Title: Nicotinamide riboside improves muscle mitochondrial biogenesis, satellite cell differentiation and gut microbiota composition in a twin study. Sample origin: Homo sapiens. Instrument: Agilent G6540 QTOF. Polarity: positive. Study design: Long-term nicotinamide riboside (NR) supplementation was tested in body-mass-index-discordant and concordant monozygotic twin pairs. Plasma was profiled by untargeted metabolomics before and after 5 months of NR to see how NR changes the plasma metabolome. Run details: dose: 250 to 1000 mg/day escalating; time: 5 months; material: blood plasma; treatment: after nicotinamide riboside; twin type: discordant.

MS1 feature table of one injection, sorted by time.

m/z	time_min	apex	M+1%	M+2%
308.295	8.26	4.5e2	-	-
152.946	8.27	6.6e2	-	-
239.081	8.27	5.4e2	-	-
600.467	8.27	4.0e2	-	-
123.055	8.28	4.6e2	-	-
571.461	8.28	4.1e2	-	-
132.102	8.29	1.0e3	-	-
325.204	8.29	4.3e2	-	-
211.002	8.29	4.2e2	-	-
103.050	8.30	8.2e2	-	-
664.453	8.30	5.6e2	-	-
483.406	8.30	5.1e2	-	-
166.122	8.30	4.9e2	-	-
242.222	8.30	4.2e2	-	-
271.915	8.31	7.0e2	-	-
437.342	8.31	5.3e2	-	-
165.112	8.32	6.5e2	-	-
225.132	8.34	5.2e2	-	-
237.233	8.34	5.1e2	-	-
312.326	8.34	4.5e2	-	-
707.489	8.34	4.5e2	-	-
145.986	8.34	4.4e2	-	-
139.049	8.34	3.7e2	-	-
279.163	8.35	4.3e2	-	-
384.403	8.36	7.5e2	-	-
112.039	8.36	5.2e2	-	-
322.285	8.36	4.3e2	-	-
350.329	8.37	7.0e2	-	-
614.485	8.37	6.8e2	-	-
157.169	8.37	4.4e2	-	-
145.076	8.38	5.4e2	-	-
168.122	8.39	7.8e2	-	-
111.054	8.39	7.2e2	-	-
336.323	8.39	6.7e2	-	-
565.567	8.39	5.0e2	-	-
462.932	8.39	4.6e2	-	-
538.538	8.39	4.3e2	-	-
378.980	8.40	1.6e3	-	-
503.959	8.40	9.6e2	-	-
483.410	8.40	5.4e2	-	-
476.952	8.40	4.8e2	-	-
226.182	8.41	4.9e2	-	-
199.143	8.41	4.8e2	-	-
214.254	8.41	4.5e2	-	-
193.973	8.42	7.4e2	-	-
284.295	8.42	6.6e2	-	-
225.130	8.42	5.7e2	-	-
229.199	8.43	5.1e2	-	-
114.055	8.43	4.2e2	-	-
199.132	8.44	7.4e2	-	-
237.232	8.44	5.8e2	-	-
136.930	8.44	4.4e2	-	-
311.313	8.45	5.0e2	-	-
151.035	8.46	5.2e2	-	-
203.065	8.46	4.9e2	-	-
212.144	8.48	6.1e2	-	-
64.015	8.49	1.2e3	-	-
145.076	8.49	7.8e2	-	-
308.294	8.49	5.0e2	-	-
600.466	8.49	4.4e2	-	-
282.279	8.50	4.0e2	-	-
350.889	8.50	3.8e2	-	-
369.383	8.51	4.3e2	-	-
271.918	8.52	6.0e2	-	-
527.435	8.52	4.3e2	-	-
136.112	8.53	9.1e2	-	-
244.190	8.53	6.3e2	-	-
243.288	8.53	5.9e2	-	-
325.201	8.53	4.5e2	-	-
218.982	8.54	7.3e2	-	-
226.181	8.55	6.6e2	-	-
214.916	8.55	5.2e2	-	-
142.096	8.55	4.6e2	-	-
157.133	8.55	4.0e2	-	-
496.422	8.57	7.8e2	-	-
272.235	8.58	5.3e2	-	-
658.507	8.58	4.7e2	-	-
284.295	8.59	9.0e2	-	-
350.326	8.59	7.2e2	-	-
336.322	8.59	5.7e2	-	-
112.039	8.59	5.2e2	-	-
300.200	8.59	4.2e2	-	-
165.111	8.60	5.4e2	-	-
428.340	8.61	6.8e2	-	-
218.979	8.61	5.2e2	-	-
142.097	8.62	5.6e2	-	-
172.957	8.63	6.5e2	-	-
227.176	8.63	5.8e2	-	-
614.484	8.63	5.1e2	-	-
358.366	8.63	4.7e2	-	-
527.429	8.63	4.3e2	-	-
84.959	8.64	5.3e2	-	-
244.192	8.65	7.7e2	-	-
483.409	8.65	5.1e2	-	-
340.348	8.66	3.8e2	-	-
212.143	8.67	4.9e2	-	-
124.039	8.67	3.8e2	-	-
439.379	8.68	6.3e2	-	-
137.070	8.68	6.3e2	-	-
266.221	8.68	4.9e2	-	-
